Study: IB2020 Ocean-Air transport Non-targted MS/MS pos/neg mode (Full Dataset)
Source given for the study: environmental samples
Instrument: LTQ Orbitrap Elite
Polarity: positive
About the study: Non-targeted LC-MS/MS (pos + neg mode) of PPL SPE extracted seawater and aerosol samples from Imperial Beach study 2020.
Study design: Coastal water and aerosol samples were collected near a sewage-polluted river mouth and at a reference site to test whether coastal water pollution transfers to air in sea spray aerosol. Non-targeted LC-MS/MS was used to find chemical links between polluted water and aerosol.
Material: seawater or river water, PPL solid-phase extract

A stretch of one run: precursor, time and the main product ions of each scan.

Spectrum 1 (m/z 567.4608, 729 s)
{"peak_list": {"429.3163": 13, "430.3207": 6, "567.4566": 999}}

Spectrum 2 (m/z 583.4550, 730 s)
{"peak_list": {"582.3865": 14, "583.4524": 999}}

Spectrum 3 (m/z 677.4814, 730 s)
{"peak_list": {"677.4783": 999}}

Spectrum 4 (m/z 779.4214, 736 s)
{"peak_list": {"59.0740": 339, "86.8636": 508, "94.8920": 379, "152.0885": 433, "159.0076": 389, "211.0417": 411, "219.0103": 628, "259.2067": 376, "281.3448": 438, "289.8372": 416, "439.3698": 431, "542.5278": 433, "673.5001": 495, "696.1860": 444, "777.5318": 999}}

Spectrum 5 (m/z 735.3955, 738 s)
{"peak_list": {"52.0808": 414, "69.8906": 417, "72.0732": 395, "90.0052": 433, "91.0403": 474, "112.0206": 459, "120.1155": 438, "143.0440": 432, "147.9267": 469, "214.1985": 428, "412.8040": 489, "413.2962": 492, "539.3600": 491, "597.7695": 434, "634.2357": 525, "671.3244": 557, "688.2673": 428, "733.5035": 999}}

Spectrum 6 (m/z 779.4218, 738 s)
{"peak_list": {"59.9072": 758, "61.0296": 888, "63.9181": 712, "69.0055": 770, "69.0268": 743, "104.1124": 802, "106.1085": 895, "145.1012": 874, "177.8875": 808, "187.8712": 861, "222.7415": 820, "242.7896": 817, "400.7147": 882, "439.6838": 979, "462.0223": 901, "543.4481": 999, "555.8015": 918, "585.1135": 765, "589.3597": 885, "610.6074": 809, "617.9523": 798, "761.7393": 986}}

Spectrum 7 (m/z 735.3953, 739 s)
{"peak_list": {"62.0448": 249, "81.1010": 298, "86.0931": 300, "106.1328": 346, "164.0969": 334, "245.8430": 343, "441.4000": 307, "458.5066": 316, "490.6915": 336, "603.5742": 356, "615.4377": 999, "656.0669": 337, "712.6187": 321}}

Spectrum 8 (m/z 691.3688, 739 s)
{"peak_list": {"59.9440": 666, "68.0121": 851, "70.9082": 756, "135.9710": 769, "207.9604": 795, "311.6994": 788, "372.7724": 823, "395.8552": 881, "540.9655": 936, "607.6432": 999, "608.1013": 801, "667.9293": 980}}

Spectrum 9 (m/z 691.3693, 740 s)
{"peak_list": {"53.0119": 163, "64.0259": 181, "71.0331": 202, "78.8921": 172, "87.0243": 168, "135.1727": 177, "183.1893": 180, "198.0522": 186, "370.7912": 240, "416.2833": 205, "545.4527": 190, "571.4158": 999, "572.4104": 338, "619.5539": 224, "663.4373": 201, "679.4370": 191}}

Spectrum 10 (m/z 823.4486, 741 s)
{"peak_list": {"59.0413": 12, "92.9947": 10, "176.0464": 12, "181.2185": 13, "188.0881": 10, "243.7691": 10, "246.2714": 10, "389.1220": 11, "429.2467": 13, "703.4870": 22, "821.5699": 55, "823.4442": 999}}

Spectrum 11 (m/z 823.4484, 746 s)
{"peak_list": {"86.9308": 10, "91.9411": 9, "111.1318": 10, "119.1113": 11, "133.0035": 11, "198.8114": 11, "217.2690": 10, "217.8614": 10, "433.0892": 10, "437.1389": 10, "449.8073": 11, "454.2528": 13, "568.1116": 10, "611.7638": 12, "625.8431": 10, "703.4973": 13, "704.4917": 22, "809.8379": 11, "821.5615": 32, "823.4442": 999}}

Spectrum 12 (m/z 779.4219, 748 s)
{"peak_list": {"59.9479": 10, "64.0293": 9, "89.0576": 11, "121.0400": 9, "173.0268": 10, "176.7855": 11, "249.7688": 11, "259.7410": 12, "310.3248": 13, "420.4449": 10, "526.3942": 15, "635.1157": 10, "637.9566": 12, "660.4643": 30, "696.9329": 10, "777.5354": 48, "779.4190": 999}}

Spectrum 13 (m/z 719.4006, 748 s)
{"peak_list": {"125.9902": 5, "143.9365": 5, "151.8110": 5, "157.1242": 5, "164.0655": 5, "183.0714": 6, "246.2080": 6, "278.7996": 5, "599.4484": 28, "603.1962": 6, "681.9421": 6, "704.2397": 6, "719.3961": 999}}

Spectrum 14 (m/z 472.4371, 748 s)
{"peak_list": {"63.9339": 702, "67.9090": 769, "70.0280": 750, "83.9632": 716, "88.8607": 772, "109.0081": 824, "123.9073": 884, "125.1503": 760, "134.0727": 891, "150.1343": 806, "222.1954": 801, "279.1817": 860, "457.2040": 999}}

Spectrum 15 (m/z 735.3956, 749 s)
{"peak_list": {"78.9387": 462, "81.0395": 530, "86.0038": 458, "108.0539": 536, "119.0614": 552, "187.1169": 482, "196.0172": 801, "213.8740": 513, "217.7732": 491, "256.1311": 505, "344.9946": 502, "374.9624": 547, "490.1717": 539, "526.8387": 494, "578.5452": 521, "615.4319": 999}}

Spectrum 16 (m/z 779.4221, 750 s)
{"peak_list": {"69.0501": 11, "99.0317": 11, "120.8619": 13, "473.2474": 12, "512.7194": 11, "567.7321": 12, "659.4608": 28, "660.4654": 34, "689.9841": 11, "721.4747": 12, "724.5569": 12, "730.2244": 12, "777.5350": 71, "779.4188": 999}}

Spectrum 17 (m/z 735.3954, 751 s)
{"peak_list": {"136.9560": 413, "228.8018": 405, "246.9899": 587, "311.3022": 439, "382.1021": 441, "392.2180": 402, "470.0265": 413, "615.4390": 999, "680.7637": 368, "703.2360": 384}}

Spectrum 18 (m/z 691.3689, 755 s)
{"peak_list": {"65.9515": 54, "68.0149": 52, "140.9417": 54, "177.0078": 53, "307.2613": 89, "309.2780": 999, "311.2922": 172, "373.1308": 56, "387.6951": 52, "417.9135": 56, "518.7185": 73, "560.7515": 64, "570.4354": 55, "571.4172": 265, "572.4230": 200, "613.8371": 53, "634.4755": 57, "666.1357": 58}}

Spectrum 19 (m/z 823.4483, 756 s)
{"peak_list": {"62.9593": 8, "134.8581": 10, "158.0328": 9, "161.0890": 10, "197.8219": 10, "234.2071": 9, "444.2919": 8, "470.8780": 10, "630.7191": 9, "697.4218": 9, "700.3895": 10, "703.4914": 28, "704.4929": 24, "711.3099": 10, "712.2758": 9, "821.5542": 21, "823.4434": 999}}

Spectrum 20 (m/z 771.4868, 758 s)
{"peak_list": {"195.0028": 35, "566.2869": 381, "567.2951": 999}}

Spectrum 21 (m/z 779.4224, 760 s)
{"peak_list": {"96.0773": 6, "188.8254": 6, "193.1127": 6, "200.1792": 7, "283.7566": 6, "309.1682": 7, "396.7225": 7, "492.4821": 7, "497.5168": 7, "580.0014": 6, "659.4582": 19, "660.4616": 14, "709.1082": 6, "756.8560": 7, "777.5316": 11, "779.4178": 999}}

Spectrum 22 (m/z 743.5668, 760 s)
{"peak_list": {"441.3386": 5, "597.0825": 5, "743.5621": 999}}

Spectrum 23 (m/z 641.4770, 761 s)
{"peak_list": {"283.2632": 34, "284.2639": 24, "383.2763": 57, "384.2787": 13, "385.2915": 400, "386.2943": 86, "641.4772": 999}}

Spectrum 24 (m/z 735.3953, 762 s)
{"peak_list": {"53.0204": 9, "72.9056": 9, "85.1100": 9, "97.1198": 9, "123.9714": 9, "183.9249": 9, "222.8036": 9, "254.0621": 10, "264.0019": 9, "343.7988": 10, "343.8451": 9, "421.1095": 9, "615.4378": 22, "735.3920": 999}}

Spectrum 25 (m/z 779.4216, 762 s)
{"peak_list": {"59.0398": 7, "97.0967": 5, "108.8782": 6, "117.8947": 6, "127.1188": 5, "145.0934": 5, "171.1444": 6, "171.9097": 6, "209.2242": 6, "243.1312": 6, "285.9724": 5, "334.3025": 5, "459.8929": 6, "472.1933": 5, "484.9138": 5, "517.2291": 8, "524.3864": 5, "643.9123": 5, "659.4677": 20, "660.4633": 17, "777.5311": 17, "779.4174": 999}}

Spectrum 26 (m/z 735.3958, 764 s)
{"peak_list": {"57.9545": 475, "81.1175": 354, "158.9805": 403, "250.9344": 387, "276.9362": 399, "303.0768": 409, "399.3830": 445, "479.3271": 379, "513.5505": 376, "635.8323": 364, "733.4961": 999}}

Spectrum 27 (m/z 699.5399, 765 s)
{"peak_list": {"665.5355": 5, "699.5364": 999}}

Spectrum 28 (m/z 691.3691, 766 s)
{"peak_list": {"287.7835": 5, "307.2621": 8, "309.2778": 75, "311.2929": 17, "571.4155": 28, "572.4189": 18, "691.3655": 999}}

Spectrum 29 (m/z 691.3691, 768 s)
{"peak_list": {"215.1235": 6, "307.2626": 8, "309.2784": 81, "311.2946": 12, "571.4174": 32, "572.4120": 13, "691.3659": 999}}

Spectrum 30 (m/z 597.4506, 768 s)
{"peak_list": {"339.2500": 88, "340.2532": 22, "341.2654": 335, "342.2688": 87, "597.4476": 999}}

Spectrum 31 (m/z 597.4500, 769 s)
{"peak_list": {"339.2498": 96, "340.2532": 20, "341.2654": 371, "342.2688": 81, "597.4474": 999}}

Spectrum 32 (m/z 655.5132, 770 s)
{"peak_list": {"655.5103": 999}}

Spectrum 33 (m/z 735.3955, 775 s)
{"peak_list": {"53.9470": 596, "55.0155": 636, "57.9126": 589, "74.0871": 642, "135.0330": 627, "142.9263": 692, "153.8088": 649, "157.0212": 999, "169.9568": 653, "185.1019": 967, "318.0307": 627, "391.4484": 666, "451.6887": 699, "615.4335": 977, "665.8665": 606, "733.5282": 628}}

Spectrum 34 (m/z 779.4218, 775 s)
{"peak_list": {"71.9262": 6, "108.9896": 5, "182.8354": 6, "205.0376": 5, "243.1124": 5, "269.3250": 8, "297.2386": 5, "462.3422": 6, "553.5745": 5, "638.3422": 5, "659.4677": 24, "779.4171": 999}}

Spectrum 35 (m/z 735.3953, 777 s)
{"peak_list": {"52.0438": 511, "58.9225": 560, "62.0659": 469, "76.0843": 617, "97.9301": 510, "116.9224": 634, "286.8558": 545, "288.2430": 547, "305.8683": 535, "334.6821": 502, "369.1751": 565, "372.3305": 570, "388.4199": 507, "615.4366": 587, "625.1473": 507, "683.1210": 600, "699.4888": 511, "733.4945": 999}}

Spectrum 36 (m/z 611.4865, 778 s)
{"peak_list": {"611.4843": 999}}

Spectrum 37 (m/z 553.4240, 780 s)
{"peak_list": {"295.2235": 58, "296.2268": 11, "297.1826": 17, "297.2391": 163, "298.2424": 29, "553.4214": 999}}

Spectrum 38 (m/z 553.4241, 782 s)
{"peak_list": {"295.2237": 58, "296.2272": 10, "297.1846": 17, "297.2392": 175, "298.2426": 28, "553.4213": 999}}

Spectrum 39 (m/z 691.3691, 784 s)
{"peak_list": {"309.2769": 32, "571.4157": 40, "572.4092": 10, "691.3651": 999}}

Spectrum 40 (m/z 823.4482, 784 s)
{"peak_list": {"66.0224": 6, "108.8897": 7, "204.8064": 7, "225.2706": 8, "279.7156": 11, "280.7035": 6, "285.3454": 7, "435.7993": 8, "644.6685": 8, "688.4871": 8, "703.4874": 18, "704.4830": 12, "710.8897": 7, "715.4341": 8, "746.8906": 7, "793.8403": 7, "810.3727": 8, "823.4426": 999}}

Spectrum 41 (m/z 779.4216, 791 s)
{"peak_list": {"59.9159": 6, "70.0124": 6, "75.8953": 6, "89.0589": 7, "98.8808": 7, "105.0493": 6, "118.0370": 6, "133.0852": 8, "191.2255": 7, "203.2463": 6, "309.2774": 14, "310.2807": 8, "401.1029": 7, "411.0101": 7, "506.2683": 7, "580.0315": 6, "659.4592": 13, "670.1763": 6, "701.0870": 6, "779.4168": 999}}

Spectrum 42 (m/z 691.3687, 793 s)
{"peak_list": {"89.0595": 7, "113.9917": 5, "218.1979": 8, "309.2793": 16, "311.2955": 5, "449.2965": 12, "571.4155": 32, "572.4164": 7, "631.4385": 17, "631.9355": 7, "691.3645": 999}}

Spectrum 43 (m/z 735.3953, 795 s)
{"peak_list": {"54.8907": 279, "57.9364": 209, "60.0767": 255, "61.0033": 251, "61.0741": 234, "63.9257": 226, "147.9000": 247, "167.9784": 421, "216.8847": 294, "248.0529": 293, "281.3359": 289, "478.2282": 262, "526.5076": 258, "615.4371": 999, "616.4420": 298, "661.3341": 401}}

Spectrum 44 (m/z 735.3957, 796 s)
{"peak_list": {"63.9086": 234, "69.0038": 278, "138.0614": 290, "156.8755": 241, "167.9784": 514, "341.7571": 297, "375.3693": 254, "423.7823": 255, "466.0570": 287, "492.9366": 256, "542.1138": 278, "615.4445": 999, "616.4337": 574}}

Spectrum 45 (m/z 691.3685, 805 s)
{"peak_list": {"309.2778": 45, "431.2883": 12, "435.2807": 19, "449.2970": 361, "450.3008": 79, "571.4176": 35, "572.4200": 13, "604.4879": 16, "673.5062": 18, "691.3649": 999}}

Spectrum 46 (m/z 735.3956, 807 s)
{"peak_list": {"92.8785": 6, "167.9792": 27, "185.9892": 12, "217.1946": 11, "219.1207": 6, "233.8916": 6, "260.0097": 7, "301.2097": 10, "338.9385": 6, "354.7725": 7, "363.1916": 6, "377.2659": 7, "385.1354": 6, "395.1090": 7, "413.2037": 10, "478.2282": 8, "488.3205": 7, "494.4409": 6, "530.1839": 6, "615.4394": 32, "709.9519": 7, "735.3927": 999}}

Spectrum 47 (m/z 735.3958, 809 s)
{"peak_list": {"65.0980": 5, "85.9846": 6, "89.8752": 5, "104.9452": 6, "116.0500": 6, "128.0716": 5, "137.8884": 6, "167.9798": 17, "184.0721": 6, "185.9901": 14, "187.2222": 6, "205.0272": 5, "211.0562": 6, "217.1931": 7, "280.8048": 5, "301.2102": 13, "317.1448": 5, "413.2054": 7, "478.2253": 9, "615.4396": 25, "735.3920": 999}}

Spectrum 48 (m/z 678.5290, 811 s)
{"peak_list": {"283.2602": 22, "309.2769": 67, "311.2913": 21, "371.1247": 18, "383.2755": 95, "384.2785": 28, "392.2758": 592, "393.2790": 115, "660.5186": 20, "678.5294": 999}}

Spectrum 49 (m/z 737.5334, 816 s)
{"peak_list": {"120.9649": 17, "164.0078": 44, "239.7702": 7, "333.2387": 64, "334.2421": 11, "335.2543": 27, "339.7879": 7, "344.4193": 7, "368.7528": 8, "379.7616": 7, "425.2644": 42, "426.2646": 12, "427.2804": 47, "428.2800": 19, "467.2033": 8, "480.2664": 7, "565.6076": 7, "575.4940": 21, "597.4721": 13, "598.5504": 8, "654.3752": 8, "737.5273": 999}}

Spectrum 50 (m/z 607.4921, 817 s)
{"peak_list": {"311.2172": 5, "339.2496": 125, "340.2527": 17, "341.2630": 8, "607.4887": 999}}

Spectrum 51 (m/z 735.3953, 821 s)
{"peak_list": {"65.9804": 7, "73.0742": 8, "86.0023": 7, "119.8829": 7, "130.9081": 7, "167.9798": 22, "185.9906": 13, "194.8120": 7, "221.1710": 6, "287.8431": 7, "297.2410": 8, "301.2124": 15, "321.0183": 7, "341.2647": 11, "379.1182": 7, "413.2065": 15, "474.5785": 7, "478.2270": 15, "480.2407": 7, "577.3363": 6, "615.4392": 30, "735.3909": 999}}

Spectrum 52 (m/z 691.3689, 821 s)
{"peak_list": {"70.9828": 6, "84.0220": 5, "106.0123": 5, "140.9756": 5, "184.0722": 11, "309.2782": 17, "331.8076": 6, "351.2493": 11, "381.1265": 13, "435.1866": 6, "435.2812": 30, "449.2971": 34, "482.5482": 6, "542.5622": 6, "571.4186": 25, "572.4189": 6, "611.1880": 6, "669.4840": 6, "691.3648": 999}}

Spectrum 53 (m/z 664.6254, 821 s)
{"peak_list": {"309.2779": 890, "310.2814": 69, "311.2936": 999, "312.2969": 69}}

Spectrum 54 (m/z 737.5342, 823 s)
{"peak_list": {"73.0680": 8, "104.0575": 7, "120.9659": 17, "164.0079": 21, "294.7125": 9, "323.7963": 7, "332.0167": 7, "333.2390": 107, "334.2432": 26, "334.9632": 8, "425.2633": 18, "426.2639": 8, "427.2810": 73, "428.2818": 24, "460.2650": 7, "488.5437": 7, "575.4956": 11, "592.2441": 7, "689.3331": 7, "737.5274": 999}}

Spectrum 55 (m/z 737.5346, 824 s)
{"peak_list": {"68.9880": 9, "120.9652": 18, "135.0137": 10, "161.0083": 9, "164.0073": 34, "175.1504": 10, "199.9125": 9, "293.9742": 10, "298.1488": 15, "317.0249": 9, "333.2394": 122, "334.2433": 60, "374.7990": 8, "379.3393": 9, "427.2796": 88, "428.2855": 35, "575.5012": 10, "597.4818": 16, "616.4412": 17, "655.1035": 10, "682.7387": 10, "737.5269": 999}}

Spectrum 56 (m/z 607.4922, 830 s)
{"peak_list": {"339.2497": 225, "340.2530": 31, "341.2632": 7, "607.4891": 999}}

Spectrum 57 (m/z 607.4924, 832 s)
{"peak_list": {"311.2182": 6, "339.2497": 159, "340.2530": 15, "341.2638": 9, "607.4893": 999}}

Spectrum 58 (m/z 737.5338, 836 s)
{"peak_list": {"120.9656": 540, "145.9973": 33, "164.0078": 999, "167.9790": 131, "183.9845": 32, "185.9893": 137, "198.9750": 68, "265.2538": 56, "285.6892": 30, "333.2400": 166, "410.1401": 32, "415.2180": 81, "427.2781": 126, "428.2839": 35, "466.2262": 32, "525.3760": 47, "575.5011": 418, "597.4818": 398, "616.4433": 58, "660.7678": 30}}

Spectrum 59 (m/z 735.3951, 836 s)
{"peak_list": {"536.0580": 5, "615.4440": 28, "616.4409": 8, "735.3915": 999}}

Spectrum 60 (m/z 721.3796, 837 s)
{"peak_list": {"57.0418": 14, "80.9536": 16, "105.1458": 16, "145.0609": 20, "184.0732": 30, "191.8087": 18, "340.3225": 31, "399.9709": 21, "443.2603": 19, "560.2518": 21, "580.5680": 159, "601.4237": 39, "710.1901": 21, "721.3759": 999}}

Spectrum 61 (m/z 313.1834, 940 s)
{"peak_list": {"57.0695": 182, "71.0850": 236, "83.0850": 52, "85.1006": 189, "91.0537": 618, "95.0851": 50, "105.0694": 130, "119.0849": 69, "133.1008": 54, "159.0105": 133, "171.0108": 91, "177.0210": 88, "185.0263": 133, "185.0956": 73, "199.0412": 86, "253.0858": 79, "253.1223": 50, "253.1593": 47, "295.1020": 47, "295.1689": 125, "295.2040": 53, "313.1791": 999}}
